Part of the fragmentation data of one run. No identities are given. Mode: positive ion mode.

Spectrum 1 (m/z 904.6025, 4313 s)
(146.9818, 100) (653.5472, 83) (86.0970, 34) (631.5659, 23) (777.5396, 13) (654.5527, 13) (652.5383, 6) (226.9516, 6) (90.9772, 6) (836.6141, 5) (216.9224, 4) (632.5673, 4) (95.0859, 3) (158.9642, 3)

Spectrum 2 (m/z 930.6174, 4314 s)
(146.9818, 100) (679.5624, 89) (86.0969, 39) (657.5803, 27) (680.5668, 20) (803.5543, 16) (226.9512, 10) (90.9771, 10) (678.5496, 8) (158.9637, 7) (658.5876, 6) (862.6377, 6) (930.6042, 5) (804.5532, 4)

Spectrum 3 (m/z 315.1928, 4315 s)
(254.2098, 100) (254.2462, 58) (269.2669, 37) (90.9771, 24) (240.2323, 10) (163.0057, 7) (255.2154, 7) (102.9485, 6) (255.1550, 6) (270.2684, 5) (268.2633, 4) (255.2493, 4) (144.9941, 4) (270.2408, 4)

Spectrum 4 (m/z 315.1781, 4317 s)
(315.1765, 100) (254.2098, 22) (254.2462, 12) (269.2670, 8) (90.9772, 5) (240.2321, 2) (102.9485, 2) (163.0058, 2) (270.2683, 1) (255.2150, 1) (270.2411, 1) (255.1569, 1) (144.9949, 1) (268.2615, 1)

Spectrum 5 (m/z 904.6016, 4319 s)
(146.9818, 100) (653.5477, 83) (86.0970, 32) (631.5649, 25) (654.5513, 16) (777.5387, 14) (90.9773, 7) (226.9520, 7) (836.6157, 6) (632.5695, 6) (652.5352, 6) (216.9231, 5) (66.8874, 5) (341.3042, 5)

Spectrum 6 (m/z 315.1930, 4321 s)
(254.2096, 100) (254.2460, 48) (269.2668, 34) (90.9772, 19) (240.2319, 10) (255.2145, 7) (163.0055, 7) (102.9486, 6) (255.1568, 6) (268.2617, 4) (116.9633, 4) (144.9943, 4) (270.2677, 4) (84.0808, 4)

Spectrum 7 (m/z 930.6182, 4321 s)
(146.9818, 100) (679.5628, 91) (86.0970, 32) (657.5810, 27) (680.5667, 20) (803.5541, 18) (90.9772, 9) (226.9512, 8) (862.6281, 6) (158.9643, 4) (658.5886, 4) (216.9229, 4) (678.5515, 4) (804.5547, 3)

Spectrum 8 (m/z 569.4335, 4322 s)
(90.9771, 100) (158.9643, 54) (80.9484, 43) (226.9517, 37) (383.1677, 28) (489.2881, 25) (82.9456, 23) (59.0499, 20) (409.1843, 9) (513.3932, 7) (146.9817, 7) (490.2914, 7) (490.2172, 6) (216.9229, 6)

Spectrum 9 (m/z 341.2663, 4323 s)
(341.2661, 100) (90.9772, 19) (248.9148, 6) (280.2280, 5) (204.9572, 4) (220.8839, 4) (330.9344, 3) (91.0578, 3) (282.8782, 2) (234.8996, 2) (312.9227, 2) (236.8780, 2) (296.2947, 2) (181.9885, 2)

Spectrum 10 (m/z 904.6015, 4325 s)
(146.9818, 100) (653.5477, 80) (86.0970, 33) (631.5657, 24) (777.5398, 15) (654.5499, 15) (226.9516, 9) (652.5345, 7) (216.9232, 6) (90.9769, 6) (836.6116, 6) (158.9639, 6) (904.5899, 4) (632.5688, 4)

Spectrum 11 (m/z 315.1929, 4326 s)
(254.2120, 100) (254.2481, 51) (269.2669, 31) (90.9771, 19) (240.2318, 10) (255.2147, 6) (270.2708, 6) (102.9485, 6) (163.0060, 6) (255.1572, 6) (144.9950, 5) (270.2427, 4) (62.9825, 4) (215.0897, 4)

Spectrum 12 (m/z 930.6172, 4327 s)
(679.5634, 100) (146.9818, 99) (86.0970, 34) (680.5665, 22) (657.5823, 21) (803.5560, 15) (226.9516, 7) (90.9770, 6) (367.3218, 5) (216.9220, 5) (862.6339, 5) (158.9642, 5) (658.5807, 5) (804.5558, 4)

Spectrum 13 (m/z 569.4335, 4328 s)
(90.9771, 100) (158.9641, 46) (80.9484, 39) (226.9521, 33) (82.9455, 21) (489.2885, 19) (383.1673, 10) (218.9200, 8) (409.1841, 7) (160.9695, 6) (513.3964, 5) (336.8008, 5) (146.9830, 5) (297.3141, 5)

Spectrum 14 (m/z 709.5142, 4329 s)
(90.9771, 100) (226.9516, 86) (164.0086, 51) (216.9233, 45) (158.9644, 42) (80.9484, 37) (343.2246, 33) (120.9663, 30) (146.9819, 14) (81.0703, 10) (59.0500, 10) (399.2514, 10) (569.4488, 9) (301.2126, 9)

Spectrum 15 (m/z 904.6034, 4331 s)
(146.9818, 100) (653.5474, 90) (86.0970, 31) (631.5658, 24) (777.5414, 16) (654.5500, 15) (226.9515, 12) (90.9771, 10) (652.5344, 9) (158.9642, 5) (632.5671, 5) (768.4883, 5) (216.9229, 5) (836.6061, 4)

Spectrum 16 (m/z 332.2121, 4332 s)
(332.2122, 100) (270.2698, 33) (269.2667, 9) (98.9845, 4) (268.2635, 4) (271.2726, 3)

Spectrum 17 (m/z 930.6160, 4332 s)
(679.5630, 100) (146.9818, 98) (86.0970, 34) (657.5812, 27) (680.5678, 22) (803.5579, 16) (90.9773, 9) (226.9521, 7) (862.6203, 6) (658.5850, 5) (367.3206, 5) (158.9641, 4) (804.5516, 4) (596.2404, 4)

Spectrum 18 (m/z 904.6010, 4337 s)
(146.9817, 100) (653.5471, 81) (86.0970, 29) (631.5648, 24) (777.5411, 17) (654.5516, 14) (226.9511, 11) (90.9772, 10) (652.5375, 9) (158.9643, 7) (216.9231, 7) (80.9484, 4) (836.6086, 4) (341.3042, 3)

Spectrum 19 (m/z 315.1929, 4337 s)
(254.2120, 100) (254.2483, 52) (269.2669, 35) (90.9772, 20) (240.2322, 9) (255.2143, 7) (163.0056, 7) (268.2643, 7) (102.9486, 6) (255.1577, 5) (270.2711, 5) (220.8841, 5) (144.9951, 5) (270.2424, 4)

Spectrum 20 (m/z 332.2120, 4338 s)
(332.2121, 100) (270.2697, 32) (269.2666, 9) (268.2635, 3) (98.9846, 3) (271.2725, 3)

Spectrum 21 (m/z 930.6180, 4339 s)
(146.9818, 100) (679.5629, 99) (86.0970, 35) (680.5661, 27) (657.5817, 23) (803.5571, 17) (90.9770, 9) (226.9514, 8) (158.9646, 6) (367.3202, 6) (658.5842, 5) (216.9237, 4) (862.6358, 4) (804.5634, 4)

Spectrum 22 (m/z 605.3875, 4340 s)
(605.3876, 100) (216.9227, 11) (90.9771, 6) (80.9485, 6) (66.9117, 4) (158.9641, 3) (226.9519, 3) (206.8944, 2) (82.9452, 1) (148.1638, 1) (556.8596, 1) (480.6963, 1) (297.2467, 1)

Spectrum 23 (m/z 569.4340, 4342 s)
(90.9771, 100) (158.9641, 63) (80.9486, 47) (82.9455, 35) (226.9516, 31) (489.2867, 22) (59.0499, 12) (383.1684, 12) (409.1833, 8) (538.9158, 8) (228.9573, 7) (350.8230, 7) (279.7339, 6) (210.0089, 6)

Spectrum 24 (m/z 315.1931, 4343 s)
(254.2095, 100) (254.2458, 46) (269.2667, 37) (90.9772, 15) (240.2332, 10) (163.0056, 8) (102.9485, 6) (270.2678, 6) (255.2150, 5) (255.1570, 5) (255.2487, 5) (144.9943, 4) (268.2612, 4) (197.9186, 4)

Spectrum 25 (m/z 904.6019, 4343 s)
(146.9818, 100) (653.5469, 81) (86.0970, 33) (631.5657, 23) (654.5507, 18) (777.5402, 15) (90.9771, 15) (226.9511, 13) (652.5358, 10) (158.9642, 9) (216.9226, 8) (632.5662, 7) (836.6203, 7) (768.4886, 4)

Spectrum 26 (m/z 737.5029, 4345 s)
(737.5013, 100) (90.9770, 14) (226.9510, 12) (158.9644, 8) (80.9485, 7) (216.9233, 5) (218.9203, 4) (59.0500, 3) (164.0088, 2) (120.9667, 2) (339.1552, 1) (146.9818, 1) (652.2053, 1) (308.1285, 1)

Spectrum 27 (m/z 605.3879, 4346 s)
(605.3876, 100) (216.9230, 9) (90.9772, 9) (80.9484, 6) (158.9644, 4) (226.9521, 4) (206.8938, 1) (57.0705, 1) (59.0499, 1) (62.9823, 1) (128.9538, 1) (329.2303, 1) (179.0577, 1) (193.2369, 1)

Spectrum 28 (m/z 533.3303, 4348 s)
(533.3246, 100) (86.0970, 9) (487.3239, 7) (90.9771, 5) (80.9484, 4) (158.9643, 2) (163.0158, 1) (473.3041, 1) (339.1564, 1) (125.0002, 1) (371.2408, 1) (285.8156, 1) (135.0028, 1) (464.1418, 1)

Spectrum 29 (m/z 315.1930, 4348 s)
(254.2121, 100) (254.2484, 50) (269.2667, 35) (90.9772, 15) (240.2327, 8) (255.2150, 7) (163.0061, 7) (102.9486, 7) (255.1569, 6) (270.2436, 5) (116.9642, 5) (270.2707, 4) (144.9955, 4) (62.9825, 4)

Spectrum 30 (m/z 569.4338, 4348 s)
(90.9772, 100) (158.9642, 61) (226.9513, 34) (489.2863, 34) (80.9484, 30) (82.9453, 22) (383.1682, 10) (146.9819, 8) (59.0499, 6) (164.9209, 6) (336.8043, 6) (71.0862, 6) (57.0709, 5)

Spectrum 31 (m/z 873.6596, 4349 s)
(551.4436, 100) (314.1850, 26) (552.4478, 19) (146.9818, 15) (90.9770, 13) (873.6654, 12) (226.9521, 9) (158.9643, 7) (86.0971, 7) (623.5043, 6) (495.8864, 6) (216.9231, 6) (249.1858, 5) (567.4023, 4)

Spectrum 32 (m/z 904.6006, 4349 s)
(146.9818, 100) (653.5477, 80) (86.0970, 31) (631.5632, 25) (654.5506, 17) (226.9511, 13) (777.5389, 13) (90.9771, 12) (216.9230, 9) (158.9639, 9) (904.5887, 7) (836.6083, 6) (652.5334, 6) (80.9484, 5)

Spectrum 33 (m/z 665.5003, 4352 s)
(148.0135, 100) (558.4857, 80) (540.4753, 56) (130.0030, 22) (90.9772, 15) (559.4886, 12) (226.9516, 11) (541.4786, 9) (158.9643, 8) (216.9235, 7) (80.9485, 6) (198.9570, 5) (218.9205, 3) (101.9718, 3)

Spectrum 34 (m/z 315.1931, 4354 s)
(254.2097, 100) (254.2460, 47) (269.2668, 33) (90.9770, 12) (240.2318, 9) (163.0056, 7) (255.2150, 7) (270.2684, 5) (102.9487, 5) (144.9955, 5) (116.9635, 4) (270.2404, 4) (255.1549, 4) (268.2617, 4)

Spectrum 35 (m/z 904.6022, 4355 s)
(146.9818, 100) (653.5474, 71) (86.0970, 35) (631.5663, 20) (90.9771, 17) (226.9514, 16) (777.5374, 14) (654.5531, 14) (216.9224, 12) (652.5335, 10) (158.9642, 8) (768.4969, 6) (80.9484, 5) (632.5669, 4)

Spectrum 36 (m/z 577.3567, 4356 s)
(577.3535, 100) (90.9772, 21) (158.9642, 16) (226.9516, 6) (80.9485, 5) (505.3295, 3) (383.1821, 1) (216.9218, 1) (236.9062, 1) (487.3232, 1) (188.9269, 1) (429.2795, 1) (265.9063, 1) (558.5506, 1)

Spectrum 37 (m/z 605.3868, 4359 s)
(605.3873, 100) (216.9226, 11) (90.9771, 10) (80.9483, 5) (158.9642, 4) (226.9515, 4) (206.8938, 2) (82.9454, 1) (324.9135, 1) (128.9537, 1)

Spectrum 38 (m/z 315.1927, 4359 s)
(254.2121, 100) (254.2484, 53) (269.2668, 38) (90.9773, 14) (240.2322, 9) (102.9486, 8) (163.0054, 8) (255.2150, 6) (144.9951, 6) (62.9824, 5) (255.1575, 5) (116.9645, 5) (268.2647, 4) (308.8094, 4)

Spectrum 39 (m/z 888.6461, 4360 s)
(146.9818, 100) (705.5785, 41) (86.0970, 38) (226.9514, 30) (90.9770, 25) (216.9226, 21) (66.8885, 15) (158.9644, 15) (761.5415, 10) (218.9201, 10) (637.5480, 9) (706.5797, 8) (683.5963, 7) (80.9484, 7)

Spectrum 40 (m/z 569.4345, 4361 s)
(90.9772, 100) (158.9641, 65) (80.9483, 45) (226.9521, 28) (82.9455, 28) (489.2871, 17) (216.9226, 10) (228.9570, 10) (101.0600, 9) (59.0500, 9) (383.1698, 8) (409.1820, 8) (369.1500, 6) (57.0708, 6)

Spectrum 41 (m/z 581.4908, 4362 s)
(581.4901, 100) (90.9772, 34) (80.9484, 13) (158.9642, 13) (240.9672, 9) (226.9511, 8) (82.9455, 3) (172.9801, 3) (216.9228, 3) (405.8712, 2) (164.9205, 2) (236.7291, 2) (100.1398, 2) (118.8751, 2)

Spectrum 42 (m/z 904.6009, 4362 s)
(146.9819, 100) (653.5471, 84) (86.0970, 34) (631.5687, 22) (226.9516, 19) (90.9771, 18) (777.5438, 13) (654.5528, 12) (216.9225, 11) (158.9644, 11) (652.5353, 10) (768.4860, 7) (80.9486, 6) (836.6062, 5)

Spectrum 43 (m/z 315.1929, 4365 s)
(254.2120, 100) (254.2482, 53) (269.2668, 37) (90.9772, 11) (240.2325, 10) (102.9485, 8) (163.0056, 7) (255.2155, 6) (144.9949, 6) (270.2708, 5) (255.1559, 5) (116.9640, 5) (308.8072, 4) (270.2426, 4)

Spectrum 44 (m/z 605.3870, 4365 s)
(605.3875, 100) (216.9227, 11) (90.9772, 7) (80.9484, 7) (226.9521, 4) (158.9642, 3) (206.8941, 2) (82.9456, 1) (128.9534, 1) (395.8915, 1) (398.7180, 1) (156.1238, 1) (59.0499, 1) (57.0707, 1)

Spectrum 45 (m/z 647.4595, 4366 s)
(647.4567, 100) (441.2918, 21) (347.1768, 10) (90.9771, 9) (57.0707, 7) (158.9643, 5) (591.3972, 5) (226.9512, 4) (147.1169, 4) (80.9484, 3) (385.2298, 3) (291.1140, 3) (189.1638, 2) (216.9229, 2)

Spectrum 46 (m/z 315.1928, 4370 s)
(254.2120, 100) (254.2482, 53) (269.2670, 36) (90.9772, 12) (163.0056, 10) (240.2316, 9) (102.9487, 8) (255.2145, 6) (116.9640, 6) (144.9948, 5) (255.1566, 5) (62.9826, 5) (308.8078, 5) (215.0893, 4)

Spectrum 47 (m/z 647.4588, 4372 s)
(647.4569, 100) (441.2916, 20) (347.1768, 9) (57.0707, 6) (90.9771, 5) (591.3972, 5) (147.1167, 3) (385.2284, 3) (158.9641, 3) (442.2966, 3) (226.9518, 3) (403.2397, 2) (291.1137, 2) (80.9484, 2)

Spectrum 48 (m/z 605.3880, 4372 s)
(605.3870, 100) (216.9226, 12) (90.9770, 11) (80.9484, 7) (226.9516, 5) (158.9643, 4) (206.8939, 2) (82.9454, 1) (198.9571, 1) (218.9197, 1) (254.9263, 1) (109.8817, 1) (147.1811, 1)

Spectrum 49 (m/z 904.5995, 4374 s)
(146.9818, 100) (653.5477, 81) (86.0970, 31) (90.9771, 27) (631.5662, 24) (226.9515, 23) (158.9639, 20) (654.5550, 16) (216.9239, 13) (80.9484, 12) (777.5328, 12) (768.4905, 11) (904.5872, 10) (652.5374, 9)

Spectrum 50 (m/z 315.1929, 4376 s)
(254.2119, 100) (254.2482, 52) (269.2668, 38) (90.9773, 12) (240.2318, 10) (255.2149, 7) (163.0056, 7) (255.1572, 6) (270.2426, 5) (102.9486, 5) (220.8834, 5) (116.9640, 4) (218.1904, 4) (80.9484, 4)

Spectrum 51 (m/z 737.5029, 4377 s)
(737.5025, 100) (90.9771, 17) (226.9517, 11) (158.9639, 9) (216.9226, 6) (80.9483, 5) (146.9821, 3) (120.9665, 2) (59.0501, 1) (69.0707, 1) (164.0086, 1) (440.2614, 1) (82.9454, 1) (62.9824, 1)

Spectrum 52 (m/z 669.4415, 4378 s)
(669.4379, 100) (90.9772, 58) (226.9510, 42) (158.9642, 29) (80.9485, 23) (216.9232, 21) (463.2711, 17) (589.4246, 12) (148.0137, 6) (339.1597, 6) (82.9455, 5) (120.9669, 5) (69.0706, 4) (146.9814, 4)

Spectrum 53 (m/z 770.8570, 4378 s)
(226.9516, 100) (90.9771, 35) (482.7540, 32) (496.7711, 26) (158.9642, 25) (184.0736, 23) (216.9227, 20) (80.9484, 12) (468.7393, 11) (572.8214, 8) (146.9822, 6) (218.9205, 5) (167.9803, 3) (497.7629, 3)

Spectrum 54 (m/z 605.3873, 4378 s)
(605.3876, 100) (216.9229, 12) (90.9771, 8) (80.9485, 7) (226.9517, 4) (158.9641, 4) (206.8942, 2) (82.9453, 1) (218.9189, 1) (559.3535, 1) (437.2931, 1) (405.8744, 1) (57.0706, 1) (316.2969, 1)

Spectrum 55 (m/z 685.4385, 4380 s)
(685.4358, 100) (226.9515, 20) (90.9771, 18) (216.9227, 16) (158.9640, 10) (218.9191, 10) (80.9485, 7) (82.9455, 3) (59.0498, 1) (208.8915, 1) (360.0301, 1) (273.2982, 1) (120.9672, 1) (651.5037, 1)

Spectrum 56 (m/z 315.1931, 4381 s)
(254.2119, 100) (254.2481, 48) (269.2670, 34) (90.9773, 9) (163.0054, 8) (102.9486, 8) (240.2322, 6) (270.2429, 6) (255.2150, 5) (144.9953, 5) (62.9824, 5) (308.8078, 5) (116.9642, 4) (218.1902, 4)

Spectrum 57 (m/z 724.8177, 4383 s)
(90.9770, 100) (226.9515, 76) (482.7548, 52) (468.7391, 51) (158.9644, 46) (216.9227, 38) (454.7219, 37) (80.9483, 36) (198.9569, 26) (218.9208, 24) (576.6994, 13) (484.7347, 12) (556.7162, 12) (549.8118, 11)

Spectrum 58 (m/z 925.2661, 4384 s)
(925.2607, 100) (90.9771, 52) (226.9515, 42) (158.9643, 32) (146.9815, 29) (216.9233, 22) (650.7231, 20) (80.9485, 17) (86.0971, 15) (650.2242, 15) (651.2264, 7) (218.9199, 6) (649.2274, 6) (687.4803, 6)

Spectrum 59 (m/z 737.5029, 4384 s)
(737.5031, 100) (90.9772, 18) (226.9509, 10) (158.9642, 9) (80.9485, 6) (216.9235, 5) (146.9817, 3) (164.0091, 2) (120.9661, 1) (218.9208, 1) (59.0500, 1) (57.0345, 1) (571.7021, 1) (86.0970, 1)

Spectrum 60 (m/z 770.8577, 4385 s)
(226.9514, 100) (482.7540, 54) (496.7708, 37) (90.9770, 34) (158.9642, 28) (468.7397, 24) (216.9230, 22) (184.0731, 22) (80.9484, 10) (516.7598, 9) (454.7211, 8) (572.8209, 7) (498.7499, 7) (558.8063, 4)

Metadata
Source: Vulcanidas insolatus
MS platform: Q Exactive
Study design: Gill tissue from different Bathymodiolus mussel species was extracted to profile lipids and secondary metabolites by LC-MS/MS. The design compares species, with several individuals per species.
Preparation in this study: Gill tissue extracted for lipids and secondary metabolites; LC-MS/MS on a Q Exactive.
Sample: material: gill tissue
Study: Bathymodiolus comp
Tags: metabolomics
